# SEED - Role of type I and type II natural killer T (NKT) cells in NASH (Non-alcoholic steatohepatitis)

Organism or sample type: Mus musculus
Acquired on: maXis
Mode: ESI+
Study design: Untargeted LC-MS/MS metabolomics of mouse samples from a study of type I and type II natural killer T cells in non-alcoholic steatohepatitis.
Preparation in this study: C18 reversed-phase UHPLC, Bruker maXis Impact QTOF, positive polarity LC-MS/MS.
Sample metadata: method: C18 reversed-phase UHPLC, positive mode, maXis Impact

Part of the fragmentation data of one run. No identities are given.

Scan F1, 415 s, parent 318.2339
#1 81.070  412
#2 95.087  894
#3 105.070  548
#4 107.088  444
#5 109.102  685
#6 119.087  740
#7 121.104  548
#8 133.102  569
#9 147.118  999
#10 149.135  657
#11 151.110  440
#12 161.136  699
#13 175.148  503
#14 222.083  419

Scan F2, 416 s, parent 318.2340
#1 79.055  517
#2 83.087  538
#3 93.070  871
#4 95.085  939
#5 107.086  495
#6 109.102  999
#7 133.104  909
#8 135.117  423
#9 145.102  572
#10 146.997  495
#11 147.118  354
#12 161.133  444
#13 205.045  440
#14 279.126  491

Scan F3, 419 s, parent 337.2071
#1 161.133  48
#2 259.118  68
#3 319.195  378
#4 320.206  51
#5 337.207  999

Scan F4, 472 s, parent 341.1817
#1 95.086  55
#2 141.024  56
#3 201.047  55
#4 202.051  51
#5 229.078  52
#6 241.073  83
#7 341.181  999

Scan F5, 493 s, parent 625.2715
#1 477.993  50
#2 540.009  119
#3 558.022  45
#4 622.033  999
#5 623.036  240
#6 625.271  63

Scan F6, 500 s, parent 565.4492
#1 137.132  17
#2 246.235  18
#3 264.248  14
#4 293.211  160
#5 294.217  25
#6 295.227  169
#7 296.228  20
#8 562.419  14
#9 563.385  27
#10 565.448  999

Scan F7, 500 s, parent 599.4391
#1 319.199  205
#2 337.209  999
#3 338.213  216
#4 355.218  124

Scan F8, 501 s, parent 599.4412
#1 279.235  71
#2 319.198  188
#3 320.202  57
#4 337.209  999
#5 338.211  186
#6 355.218  138

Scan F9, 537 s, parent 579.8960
#1 87.045  999
#2 203.130  234
#3 559.362  209
#4 559.870  276
#5 577.400  201

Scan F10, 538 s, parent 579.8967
#1 81.075  151
#2 87.045  999
#3 203.128  167
#4 422.837  151

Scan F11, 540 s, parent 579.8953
#1 87.045  999
#2 145.088  194
#3 400.849  191
#4 417.251  176
#5 559.369  409

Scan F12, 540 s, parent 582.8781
#1 87.046  364
#2 400.853  89
#3 417.254  87
#4 559.375  130
#5 582.876  999

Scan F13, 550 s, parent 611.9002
#1 87.046  279
#2 88.047  36
#3 203.134  64
#4 311.299  46
#5 341.196  35
#6 417.246  35
#7 588.395  81
#8 588.891  55
#9 608.311  53
#10 609.320  43
#11 611.897  999

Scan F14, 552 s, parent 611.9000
#1 87.045  316
#2 203.134  74
#3 311.296  92
#4 588.398  77
#5 611.897  999

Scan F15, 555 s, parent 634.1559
#1 158.965  126
#2 223.066  144
#3 224.068  157
#4 226.955  139
#5 286.015  119
#6 287.015  177
#7 301.068  186
#8 310.314  133
#9 355.081  150
#10 356.071  337
#11 357.075  441
#12 358.072  257
#13 631.412  206
#14 634.159  999

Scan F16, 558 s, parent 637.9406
#1 87.046  999
#2 88.051  111
#3 115.076  92
#4 117.094  209
#5 158.966  85
#6 175.139  76
#7 226.955  170
#8 233.176  85
#9 261.172  107
#10 399.243  80
#11 617.413  150
#12 617.918  92
#13 618.422  86
#14 635.163  101

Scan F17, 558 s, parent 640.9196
#1 87.046  187
#2 203.133  59
#3 311.304  36
#4 341.205  29
#5 399.240  39
#6 417.253  44
#7 617.413  81
#8 617.922  83
#9 639.417  47
#10 640.920  999

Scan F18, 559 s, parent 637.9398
#1 87.046  999
#2 88.049  108
#3 117.093  88
#4 145.090  85
#5 158.967  124
#6 175.136  92
#7 203.131  156
#8 226.954  152
#9 261.177  112
#10 390.858  98
#11 534.342  80
#12 617.409  247
#13 617.917  158
#14 635.154  110

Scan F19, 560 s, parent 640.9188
#1 87.045  265
#2 88.050  27
#3 145.091  22
#4 184.891  28
#5 200.127  35
#6 203.130  66
#7 310.312  29
#8 320.869  21
#9 341.198  29
#10 475.299  26
#11 617.408  76
#12 617.926  36
#13 618.419  29
#14 640.919  999

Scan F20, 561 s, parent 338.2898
#1 134.071  31
#2 134.099  246
#3 135.102  62
#4 266.197  109
#5 267.200  59
#6 338.290  999

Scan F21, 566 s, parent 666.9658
#1 87.046  999
#2 145.089  172
#3 175.137  174
#4 203.132  380
#5 599.439  421
#6 600.444  159
#7 621.420  148
#8 622.035  270
#9 646.457  151
#10 646.948  163
#11 647.453  227
#12 664.447  205

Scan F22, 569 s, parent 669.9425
#1 87.046  280
#2 200.127  37
#3 203.136  33
#4 261.174  34
#5 341.198  33
#6 359.205  22
#7 399.244  26
#8 417.255  32
#9 475.300  33
#10 533.341  22
#11 646.439  76
#12 646.935  56
#13 647.440  37
#14 669.943  999

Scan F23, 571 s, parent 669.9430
#1 87.045  331
#2 158.967  21
#3 203.131  66
#4 341.201  28
#5 359.211  21
#6 417.256  25
#7 475.284  32
#8 533.338  27
#9 622.037  38
#10 646.438  123
#11 646.939  68
#12 647.438  46
#13 647.944  22
#14 669.942  999

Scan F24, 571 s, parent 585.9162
#1 157.125  999
#2 582.876  939
#3 583.387  624
#4 583.879  509

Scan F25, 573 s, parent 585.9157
#1 157.124  999
#2 565.403  343
#3 582.876  935
#4 583.386  652

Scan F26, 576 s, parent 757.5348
#1 87.046  39
#2 117.097  63
#3 175.137  80
#4 215.149  41
#5 233.176  48
#6 757.532  999

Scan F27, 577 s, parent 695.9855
#1 87.046  999
#2 99.083  52
#3 115.078  55
#4 117.094  100
#5 145.089  51
#6 203.133  146
#7 226.958  67
#8 233.181  60
#9 261.176  82
#10 341.204  95
#11 359.209  57
#12 417.255  91
#13 675.456  138
#14 675.961  101

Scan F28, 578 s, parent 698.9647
#1 81.034  18
#2 87.045  220
#3 88.050  25
#4 145.092  19
#5 157.125  17
#6 200.125  28
#7 203.132  57
#8 226.964  18
#9 261.176  26
#10 341.204  37
#11 417.247  38
#12 591.385  29
#13 675.465  23
#14 698.964  999

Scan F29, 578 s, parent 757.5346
#1 117.095  55
#2 175.139  81
#3 389.264  67
#4 447.297  45
#5 505.353  47
#6 757.536  999

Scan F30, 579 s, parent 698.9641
#1 87.046  338
#2 88.050  26
#3 145.088  31
#4 203.131  61
#5 261.176  29
#6 341.197  49
#7 417.250  44
#8 475.299  27
#9 533.332  22
#10 591.381  30
#11 649.420  33
#12 675.455  91
#13 675.961  43
#14 698.964  999

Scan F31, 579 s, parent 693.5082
#1 87.046  999
#2 88.050  61
#3 117.094  101
#4 145.089  76
#5 157.124  74
#6 175.138  78
#7 200.130  60
#8 203.132  255
#9 233.179  77
#10 261.176  101
#11 341.200  84
#12 417.253  84
#13 675.978  49
#14 691.470  142

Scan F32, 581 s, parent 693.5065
#1 87.045  999
#2 117.094  131
#3 145.088  105
#4 175.135  94
#5 184.896  61
#6 200.129  84
#7 203.132  230
#8 216.925  60
#9 226.958  85
#10 261.176  74
#11 417.252  93
#12 533.334  61
#13 675.455  63
#14 691.469  114

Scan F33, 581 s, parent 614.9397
#1 99.083  346
#2 157.125  679
#3 175.140  265
#4 215.169  278
#5 384.813  343
#6 444.786  275
#7 594.416  656
#8 611.396  482
#9 611.900  999
#10 612.423  317

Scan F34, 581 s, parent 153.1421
#1 96.083  110
#2 125.112  135
#3 153.143  999

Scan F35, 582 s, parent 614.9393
#1 99.083  322
#2 117.093  370
#3 157.128  987
#4 184.892  232
#5 371.251  286
#6 429.292  238
#7 430.825  229
#8 594.416  740
#9 594.908  409
#10 611.395  500
#11 611.899  999
#12 612.407  539
#13 613.407  289

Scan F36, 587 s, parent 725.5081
#1 81.031  53
#2 87.046  999
#3 117.094  88
#4 145.090  87
#5 175.133  56
#6 200.124  91
#7 203.133  171
#8 258.168  52
#9 261.175  94
#10 319.220  50
#11 417.254  60
#12 704.484  89
#13 705.497  85
#14 725.508  185

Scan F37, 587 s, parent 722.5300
#1 81.033  64
#2 87.046  999
#3 117.093  259
#4 145.089  72
#5 175.135  73
#6 200.127  49
#7 203.132  298
#8 233.178  69
#9 258.171  56
#10 261.175  80
#11 319.218  61
#12 341.196  61
#13 704.487  70
#14 704.979  48

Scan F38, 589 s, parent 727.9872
#1 87.046  230
#2 145.088  23
#3 200.127  53
#4 203.133  56
#5 417.251  21
#6 475.298  20
#7 704.484  41
#8 704.986  37
#9 724.830  60
#10 725.161  66
#11 725.508  117
#12 725.838  91
#13 726.177  69
#14 727.989  999

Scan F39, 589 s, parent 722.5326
#1 87.046  999
#2 117.093  129
#3 175.137  120
#4 200.125  121
#5 203.132  276
#6 233.181  89
#7 261.174  92
#8 341.199  80
#9 359.209  74
#10 417.251  118
#11 533.332  59
#12 538.527  94
#13 539.529  107
#14 557.543  118

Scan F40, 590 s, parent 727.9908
#1 87.047  285
#2 200.126  50
#3 203.133  81
#4 261.176  29
#5 341.200  32
#6 417.249  33
#7 704.487  59
#8 704.984  37
#9 724.831  79
#10 725.162  92
#11 725.505  116
#12 725.848  136
#13 726.177  68
#14 727.991  999

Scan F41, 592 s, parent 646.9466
#1 99.084  73
#2 157.127  224
#3 215.171  86
#4 226.959  45
#5 371.249  44
#6 623.436  108
#7 623.941  68
#8 624.444  53
#9 646.948  999

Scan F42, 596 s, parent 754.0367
#1 87.046  999
#2 117.093  196
#3 145.090  156
#4 175.136  151
#5 200.126  146
#6 203.132  303
#7 233.183  87
#8 261.178  170
#9 341.200  85
#10 417.256  85
#11 734.003  108

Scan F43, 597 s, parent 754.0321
#1 87.046  999
#2 88.049  52
#3 117.094  141
#4 145.091  111
#5 175.139  57
#6 200.126  102
#7 203.133  238
#8 226.962  51
#9 229.148  60
#10 233.183  81
#11 261.175  93
#12 341.201  54
#13 417.257  69
#14 733.515  68

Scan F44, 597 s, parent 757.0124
#1 87.047  382
#2 88.050  35
#3 145.090  34
#4 200.127  48
#5 203.133  99
#6 229.148  30
#7 255.165  28
#8 261.175  31
#9 341.205  34
#10 417.254  36
#11 457.288  28
#12 475.297  28
#13 733.510  54
#14 757.012  999

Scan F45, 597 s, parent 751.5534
#1 87.046  999
#2 117.094  88
#3 145.089  180
#4 175.137  130
#5 203.132  262
#6 226.963  56
#7 229.152  114
#8 233.183  53
#9 258.172  62
#10 261.178  106
#11 341.202  64
#12 417.250  93
#13 533.345  60
#14 748.504  63

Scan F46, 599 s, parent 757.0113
#1 81.034  21
#2 87.046  323
#3 117.094  19
#4 145.090  19
#5 200.127  36
#6 203.133  63
#7 261.175  32
#8 341.202  19
#9 417.256  27
#10 533.331  19
#11 591.388  19
#12 733.512  32
#13 754.530  21
#14 757.011  999

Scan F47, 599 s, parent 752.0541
#1 87.046  999
#2 117.094  130
#3 145.091  145
#4 175.139  70
#5 200.126  163
#6 203.133  298
#7 226.957  82
#8 233.180  119
#9 261.180  131
#10 417.250  74
#11 649.434  88
#12 733.504  94
#13 733.999  67
#14 748.514  80

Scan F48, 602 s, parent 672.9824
#1 99.082  619
#2 115.079  170
#3 117.094  329
#4 157.126  999
#5 158.128  245
#6 295.197  166
#7 371.252  154
#8 384.788  139
#9 652.460  269
#10 652.950  192
#11 669.447  724
#12 669.954  702
#13 670.448  503
#14 671.473  154

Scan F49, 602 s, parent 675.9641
#1 157.126  164
#2 206.142  46
#3 215.176  44
#4 216.925  48
#5 444.779  32
#6 652.454  66
#7 652.957  37
#8 675.963  999

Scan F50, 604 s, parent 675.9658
#1 87.045  34
#2 157.125  144
#3 158.129  51
#4 215.168  34
#5 429.300  30
#6 652.455  93
#7 652.964  48
#8 675.967  999

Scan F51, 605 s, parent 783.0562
#1 87.046  999
#2 117.096  290
#3 145.089  73
#4 157.126  84
#5 175.135  176
#6 200.128  138
#7 203.133  214
#8 216.929  105
#9 226.958  75
#10 233.180  213
#11 261.173  82
#12 649.418  110
#13 725.163  78
#14 762.527  78

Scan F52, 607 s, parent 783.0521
#1 87.046  999
#2 88.049  105
#3 99.083  95
#4 117.094  111
#5 145.092  148
#6 200.127  61
#7 203.133  261
#8 229.148  96
#9 233.179  117
#10 261.174  113
#11 319.213  66
#12 341.199  72
#13 417.251  113
#14 783.056  79

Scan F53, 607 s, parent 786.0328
#1 81.033  32
#2 87.046  271
#3 145.091  42
#4 200.127  52
#5 203.133  98
#6 204.140  24
#7 229.146  31
#8 261.176  44
#9 341.204  27
#10 417.256  25
#11 533.343  22
#12 765.508  34
#13 783.552  43
#14 786.031  999

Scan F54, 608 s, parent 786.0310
#1 81.034  28
#2 87.046  263
#3 200.127  57
#4 203.131  72
#5 261.176  26
#6 341.202  27
#7 417.255  50
#8 475.299  19
#9 533.337  31
#10 762.531  36
#11 763.032  37
#12 783.046  19
#13 783.552  40
#14 786.032  999

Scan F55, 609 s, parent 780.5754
#1 87.046  999
#2 99.084  66
#3 117.095  134
#4 145.090  104
#5 175.137  130
#6 200.126  185
#7 203.133  326
#8 226.955  64
#9 229.147  75
#10 261.176  138
#11 341.203  79
#12 359.210  69
#13 475.303  75
#14 762.531  64

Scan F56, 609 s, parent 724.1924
#1 87.047  971
#2 117.096  999
#3 175.139  363
#4 200.126  354
#5 203.133  425
#6 261.175  391
#7 409.281  546
#8 438.293  735
#9 447.302  754
#10 467.325  469
#11 496.343  469
#12 505.345  350
#13 563.382  434
#14 621.433  447

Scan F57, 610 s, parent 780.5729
#1 87.046  999
#2 117.094  132
#3 145.089  82
#4 157.126  45
#5 175.138  55
#6 200.128  91
#7 203.133  290
#8 226.958  48
#9 261.176  91
#10 417.257  65
#11 591.381  41
#12 649.423  53
#13 762.536  52
#14 765.509  55

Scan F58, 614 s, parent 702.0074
#1 99.083  321
#2 117.094  321
#3 157.126  935
#4 177.121  168
#5 206.144  197
#6 215.168  247
#7 216.928  189
#8 226.958  436
#9 371.247  168
#10 681.986  200
#11 698.466  791
#12 698.969  999
#13 699.470  747
#14 699.972  239

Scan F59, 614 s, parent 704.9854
#1 81.034  34
#2 87.043  32
#3 99.083  83
#4 157.125  176
#5 158.128  30
#6 215.169  49
#7 226.956  161
#8 681.477  48
#9 681.980  66
#10 704.986  999

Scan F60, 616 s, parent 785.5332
#1 87.046  258
#2 145.089  49
#3 158.968  40
#4 200.127  32
#5 203.136  123
#6 417.253  32
#7 533.340  38
#8 783.198  41
#9 783.536  87
#10 783.894  66
#11 785.533  999

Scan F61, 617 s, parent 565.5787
#1 90.980  95
#2 158.968  218
#3 226.958  206
#4 281.302  162
#5 282.285  969
#6 283.288  175
#7 299.312  242
#8 309.335  174
#9 310.318  999
#10 311.321  188
#11 327.342  208
#12 429.340  99
#13 562.337  93
#14 563.390  87

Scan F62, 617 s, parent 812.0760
#1 87.046  999
#2 117.093  175
#3 145.090  149
#4 146.092  63
#5 157.128  77
#6 175.135  148
#7 200.127  192
#8 203.132  590
#9 204.136  86
#10 233.180  190
#11 261.175  191
#12 319.219  62
#13 791.549  61
#14 812.075  147

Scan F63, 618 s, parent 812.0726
#1 87.046  999
#2 88.049  71
#3 117.093  151
#4 145.089  130
#5 175.136  99
#6 200.127  156
#7 203.133  415
#8 229.146  110
#9 233.181  90
#10 261.175  154
#11 319.219  72
#12 341.199  90
#13 417.253  85
#14 812.073  82

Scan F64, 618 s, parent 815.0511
#1 87.046  230
#2 145.089  26
#3 200.127  42
#4 203.132  107
#5 229.146  21
#6 261.177  36
#7 319.216  18
#8 417.252  32
#9 475.295  23
#10 533.338  20
#11 791.546  25
#12 812.073  30
#13 812.577  30
#14 815.054  999

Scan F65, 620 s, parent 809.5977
#1 81.033  83
#2 87.046  999
#3 88.050  64
#4 117.092  132
#5 145.089  95
#6 175.136  70
#7 200.126  93
#8 203.133  276
#9 261.174  80
#10 319.217  54
#11 341.203  56
#12 417.261  68
#13 475.288  54
#14 591.381  59

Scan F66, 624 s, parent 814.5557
#1 87.047  219
#2 145.091  45
#3 200.127  79
#4 203.129  109
#5 216.928  29
#6 226.953  39
#7 229.148  36
#8 261.175  51
#9 359.211  41
#10 533.344  41
#11 733.504  54
#12 733.998  32
#13 765.517  28
#14 814.551  999

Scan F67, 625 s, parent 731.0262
#1 87.045  239
#2 99.084  176
#3 157.126  714
#4 206.145  142
#5 215.167  253
#6 226.956  338
#7 371.244  126
#8 429.293  147
#9 710.497  164
#10 711.007  158
#11 727.487  999
#12 727.991  945
#13 728.490  614
#14 729.003  140

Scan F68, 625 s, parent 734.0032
#1 87.046  42
#2 117.092  34
#3 157.126  163
#4 158.965  43
#5 177.123  50
#6 215.171  56
#7 216.925  42
#8 226.961  114
#9 411.273  26
#10 429.288  32
#11 710.497  80
#12 711.000  28
#13 731.547  27
#14 734.006  999

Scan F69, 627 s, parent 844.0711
#1 87.046  239
#2 117.093  31
#3 145.088  33
#4 200.127  54
#5 203.132  104
#6 229.150  33
#7 258.169  34
#8 261.176  46
#9 475.301  33
#10 841.101  40
#11 841.607  84
#12 841.935  46
#13 842.263  31
#14 844.073  999

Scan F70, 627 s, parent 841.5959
#1 87.046  999
#2 117.094  170
#3 145.090  117
#4 175.136  110
#5 200.126  70
#6 203.133  357
#7 226.957  65
#8 229.145  68
#9 233.182  74
#10 261.177  146
#11 341.201  60
#12 417.258  85
#13 591.383  61
#14 841.594  180

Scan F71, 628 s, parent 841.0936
#1 81.033  84
#2 87.046  999
#3 117.094  156
#4 145.088  123
#5 175.136  84
#6 200.126  159
#7 203.132  286
#8 226.957  80
#9 229.146  120
#10 261.174  145
#11 319.217  71
#12 533.337  65
#13 707.468  73
#14 841.100  77

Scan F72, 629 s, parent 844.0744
#1 87.047  235
#2 145.091  37
#3 200.128  66
#4 203.133  75
#5 261.176  40
#6 319.220  26
#7 341.199  22
#8 399.243  21
#9 841.099  28
#10 841.599  48
#11 841.931  25
#12 842.102  22
#13 842.264  25
#14 844.074  999

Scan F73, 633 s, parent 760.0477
#1 157.126  334
#2 158.967  154
#3 175.135  110
#4 206.144  120
#5 215.169  93
#6 216.927  205
#7 226.957  432
#8 740.015  83
#9 756.444  97
#10 756.502  570
#11 757.008  999
#12 757.506  322
#13 758.019  194
#14 758.505  126

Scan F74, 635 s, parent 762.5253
#1 87.047  45
#2 99.083  45
#3 115.077  38
#4 157.127  178
#5 158.967  36
#6 177.123  46
#7 206.142  24
#8 215.169  39
#9 216.926  49
#10 226.958  124
#11 294.943  25
#12 727.503  22
#13 744.510  32
#14 762.525  999

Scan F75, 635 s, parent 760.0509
#1 99.082  233
#2 157.126  959
#3 158.968  190
#4 215.169  145
#5 216.928  315
#6 226.955  325
#7 429.291  152
#8 739.516  146
#9 740.017  166
#10 756.509  991
#11 757.010  999
#12 757.512  539
#13 758.013  266
#14 760.057  121

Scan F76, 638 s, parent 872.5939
#1 81.033  21
#2 87.046  246
#3 145.090  37
#4 175.137  25
#5 200.127  67
#6 203.133  62
#7 226.957  36
#8 229.149  28
#9 258.166  21
#10 261.174  28
#11 319.220  22
#12 870.124  41
#13 870.614  45
#14 872.596  999

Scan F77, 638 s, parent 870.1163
#1 87.047  999
#2 88.051  76
#3 117.094  137
#4 145.089  133
#5 175.136  106
#6 200.126  203
#7 203.132  394
#8 226.956  209
#9 229.148  119
#10 233.179  166
#11 261.176  246
#12 417.256  74
#13 475.301  104
#14 867.633  79

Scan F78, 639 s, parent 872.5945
#1 87.046  201
#2 117.095  25
#3 145.088  19
#4 200.126  67
#5 203.133  90
#6 226.958  31
#7 229.147  34
#8 261.174  47
#9 341.198  31
#10 475.297  19
#11 649.417  19
#12 870.116  59
#13 870.621  42
#14 872.596  999

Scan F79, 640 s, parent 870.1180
#1 87.046  999
#2 99.084  104
#3 117.094  163
#4 145.090  127
#5 200.127  146
#6 203.133  486
#7 226.959  116
#8 229.147  112
#9 258.169  142
#10 261.175  208
#11 319.219  149
#12 475.294  95
#13 849.591  95
#14 870.117  208

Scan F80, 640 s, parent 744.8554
#1 87.046  238
#2 117.093  92
#3 203.131  148
#4 216.928  92
#5 351.233  79
#6 438.296  139
#7 447.302  100
#8 467.315  123
#9 467.820  86
#10 475.297  89
#11 496.337  85
#12 505.341  92
#13 737.515  102
#14 744.851  999

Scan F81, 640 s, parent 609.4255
#1 90.980  42
#2 157.109  48
#3 158.967  75
#4 200.955  64
#5 255.163  54
#6 282.288  76
#7 310.319  63
#8 371.241  49
#9 389.258  44
#10 447.294  80
#11 496.336  55
#12 505.341  46
#13 563.374  64
#14 609.425  999

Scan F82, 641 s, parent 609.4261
#1 87.046  72
#2 90.980  51
#3 117.093  49
#4 200.955  39
#5 218.922  51
#6 226.952  46
#7 282.285  63
#8 310.316  43
#9 389.260  59
#10 447.301  83
#11 496.832  49
#12 563.381  41
#13 606.404  50
#14 609.425  999

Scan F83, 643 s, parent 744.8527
#1 87.046  210
#2 117.092  88
#3 157.105  72
#4 157.127  102
#5 175.136  74
#6 203.131  84
#7 380.251  73
#8 409.280  132
#9 438.801  92
#10 467.317  105
#11 496.338  105
#12 525.361  74
#13 737.514  101
#14 744.854  999

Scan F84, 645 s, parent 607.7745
#1 200.959  855
#2 218.923  485
#3 226.959  578
#4 282.291  451
#5 310.315  578
#6 389.257  999
#7 409.274  515
#8 447.301  905
#9 448.313  395
#10 505.337  480
#11 563.386  425
#12 588.403  455
#13 604.422  689
#14 605.421  812

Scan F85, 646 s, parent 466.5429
#1 90.979  100
#2 107.970  39
#3 158.967  94
#4 184.895  57
#5 464.355  97
#6 466.544  999

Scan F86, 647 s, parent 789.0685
#1 99.085  138
#2 115.078  76
#3 157.126  501
#4 215.171  237
#5 216.928  98
#6 226.957  317
#7 429.283  116
#8 745.549  95
#9 769.034  72
#10 785.529  812
#11 786.030  999
#12 786.535  324
#13 787.039  180
#14 787.548  81

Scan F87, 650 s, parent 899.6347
#1 87.046  999
#2 88.050  105
#3 117.094  222
#4 145.091  143
#5 175.135  144
#6 200.126  307
#7 203.131  485
#8 204.140  103
#9 216.927  118
#10 226.955  188
#11 233.182  118
#12 261.172  347
#13 309.287  144
#14 899.639  285

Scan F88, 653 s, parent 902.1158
#1 87.046  196
#2 200.125  77
#3 203.131  82
#4 226.957  55
#5 261.171  38
#6 283.268  38
#7 309.284  45
#8 319.212  36
#9 362.932  37
#10 899.138  37
#11 899.298  35
#12 899.636  78
#13 899.988  33
#14 902.115  999

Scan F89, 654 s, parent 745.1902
#1 87.046  169
#2 117.092  82
#3 186.130  80
#4 233.177  83
#5 380.753  66
#6 409.275  93
#7 438.297  95
#8 447.297  94
#9 467.324  71
#10 496.340  95
#11 525.358  70
#12 563.385  85
#13 737.518  83
#14 745.193  999

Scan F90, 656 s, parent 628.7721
#1 87.046  42
#2 90.980  77
#3 117.093  42
#4 158.968  81
#5 175.135  47
#6 226.954  98
#7 389.261  65
#8 409.273  42
#9 447.295  49
#10 467.316  91
#11 505.341  69
#12 563.385  55
#13 625.913  42
#14 628.770  999

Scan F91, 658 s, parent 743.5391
#1 87.047  812
#2 175.138  617
#3 226.955  531
#4 409.777  629
#5 438.296  587
#6 447.301  582
#7 496.336  595
#8 505.342  659
#9 525.363  999
#10 563.389  663
#11 621.432  540
#12 679.470  693
#13 737.503  778
#14 741.509  991
